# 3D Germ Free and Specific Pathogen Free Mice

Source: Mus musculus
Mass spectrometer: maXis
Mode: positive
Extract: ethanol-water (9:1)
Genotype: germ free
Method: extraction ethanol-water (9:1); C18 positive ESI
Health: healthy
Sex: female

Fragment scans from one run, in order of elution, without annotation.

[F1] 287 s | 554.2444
116.9646:5%
145.0148:6%
148.0092:10%
235.1194:6%
240.1354:5%
240.9308:7%
279.9998:7%
319.2343:6%
326.8872:6%
337.2540:7%
359.2375:5%
380.0332:6%
395.2528:6%
413.2673:12%
414.1020:6%
439.2613:6%
482.8058:5%
484.2499:8%
502.2611:5%
503.2654:7%
518.2206:6%
520.2600:7%
536.2340:14%
536.3196:6%
537.2335:11%
538.2770:5%
547.3272:5%
554.2424:100%

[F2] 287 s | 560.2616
159.1223:6%
201.1177:7%
203.0958:8%
227.1147:7%
237.1048:9%
237.1445:6%
305.2554:6%
329.0003:6%
338.2623:6%
363.1082:6%
381.3248:13%
397.2552:6%
407.1777:8%
416.1108:7%
428.8705:6%
448.1464:8%
449.2159:10%
462.2587:6%
463.2866:8%
470.3085:8%
480.4937:7%
499.2129:7%
505.2045:12%
509.8214:7%
524.2374:7%
556.2317:6%
558.1790:8%
560.2616:100%

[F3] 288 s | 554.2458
46.9295:6%
106.0720:9%
150.0412:9%
164.9340:7%
177.0920:9%
229.9755:10%
240.1385:6%
264.1358:8%
354.0982:8%
388.1011:10%
393.1889:7%
439.3156:7%
456.2157:8%
475.9815:9%
480.9078:9%
484.2453:14%
494.7196:7%
498.9821:6%
502.2511:8%
503.2183:7%
516.1833:9%
519.2383:7%
520.2637:9%
536.2407:10%
537.2435:7%
538.2830:11%
546.5836:8%
554.2435:100%

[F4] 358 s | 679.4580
82.9567:12%
104.0591:19%
117.0979:20%
158.9118:18%
172.9555:18%
184.0705:14%
185.0948:15%
199.0175:13%
204.1084:13%
212.1026:14%
275.0196:14%
276.9481:17%
290.2773:15%
291.0364:13%
307.0187:17%
323.2281:19%
327.0993:14%
329.1878:16%
337.8748:16%
342.9176:14%
351.2573:14%
383.6573:15%
438.1954:17%
442.2117:16%
473.9972:14%
559.3396:13%
665.0755:15%
679.4584:100%

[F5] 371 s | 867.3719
137.0861:7%
196.9171:6%
240.9832:7%
285.8442:8%
296.8813:6%
312.3498:6%
321.1302:8%
340.0011:7%
352.2453:6%
358.8834:6%
432.6579:6%
437.1997:6%
443.1904:6%
446.7756:8%
451.0927:6%
452.1995:6%
453.1691:100%
454.1692:16%
455.1720:22%
456.1587:9%
482.2644:7%
543.1498:7%
549.1564:7%
550.1165:8%
558.9072:6%
685.1823:7%
776.9425:6%
852.5800:6%

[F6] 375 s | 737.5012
117.0960:9%
129.1093:9%
175.1296:9%
184.1039:9%
186.0834:9%
210.1303:11%
253.8518:10%
306.9251:9%
327.0961:8%
341.1938:9%
397.1249:9%
403.7639:8%
413.2616:8%
435.2092:9%
437.1910:23%
437.2304:12%
438.1942:10%
492.0223:12%
537.3934:11%
539.5291:11%
543.3450:10%
564.3820:8%
592.2397:8%
664.3793:8%
701.2242:9%
704.3808:9%
726.3005:9%
737.4982:100%

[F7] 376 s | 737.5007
104.9957:8%
166.9874:8%
171.1484:10%
209.0477:9%
275.1016:9%
309.1641:8%
315.9536:8%
325.0098:8%
351.2531:7%
425.7635:8%
437.1933:8%
438.1996:8%
450.8219:9%
455.2729:8%
461.8537:7%
478.3168:8%
489.0933:7%
519.7066:9%
525.1770:9%
527.0236:9%
538.1434:7%
544.9805:8%
571.0032:10%
589.0883:9%
629.0056:8%
636.6414:7%
679.1951:9%
737.4987:100%

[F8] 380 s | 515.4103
89.0139:15%
104.1144:44%
125.0046:24%
144.0281:9%
175.0770:9%
184.0767:100%
199.0346:13%
216.1839:9%
240.1080:9%
243.1236:9%
258.1071:9%
262.9099:10%
274.8782:9%
292.0618:9%
305.1273:8%
311.2586:10%
318.0815:7%
327.0171:10%
339.1590:12%
339.2176:12%
352.9699:9%
381.2088:11%
383.1791:10%
391.1974:9%
397.2716:8%
436.0058:8%
455.3166:11%
501.3344:7%

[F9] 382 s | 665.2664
109.0755:9%
118.0311:12%
124.9424:8%
135.0848:8%
163.0782:11%
179.8029:11%
184.0775:14%
198.9081:8%
224.0188:9%
231.0136:9%
286.9904:100%
287.2204:10%
288.0007:16%
305.0014:15%
317.9605:8%
322.2389:9%
343.2121:9%
361.2715:17%
366.8654:9%
369.0732:8%
385.2826:9%
389.0257:8%
410.0829:9%
545.3339:8%
583.0304:9%
610.4008:9%
660.3317:9%
665.2641:38%

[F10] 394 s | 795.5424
146.9827:15%
184.0770:33%
186.0833:13%
193.0039:11%
213.0098:12%
279.1392:15%
401.1595:13%
404.1831:13%
408.2375:16%
409.3427:14%
415.3044:12%
454.4979:14%
465.2785:16%
478.2916:13%
479.1977:13%
503.2229:12%
526.2947:18%
531.2552:13%
538.3888:12%
543.3307:14%
555.0043:12%
626.1533:11%
627.0391:11%
643.2452:14%
673.6129:13%
736.0935:14%
793.3823:14%
795.5403:100%

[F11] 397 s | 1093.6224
104.1137:28%
184.0733:17%
451.3671:4%
520.3378:22%
521.1719:4%
521.3460:11%
522.3480:7%
523.3297:4%
542.3185:11%
543.3262:4%
544.3370:9%
544.3826:5%
545.3452:9%
547.3410:6%
547.4526:4%
550.3168:4%
565.0282:4%
566.3203:14%
567.3264:7%
568.3386:100%
568.4089:7%
569.3417:45%
570.3444:7%
590.3151:13%
591.3202:5%
608.3299:4%
1088.6675:6%
1091.6721:6%

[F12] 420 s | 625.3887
148.1193:10%
151.1611:13%
159.1151:12%
184.0834:21%
207.0672:15%
240.1019:10%
251.0663:11%
255.9211:11%
265.1160:12%
265.1742:11%
267.1557:10%
305.1865:14%
319.0893:10%
321.2483:12%
322.2680:10%
323.2705:18%
327.1790:12%
336.2004:13%
378.2341:15%
439.2579:18%
481.3228:11%
526.3318:10%
585.1742:10%
587.8942:11%
605.3930:12%
622.0306:17%
623.1534:11%
625.3915:100%
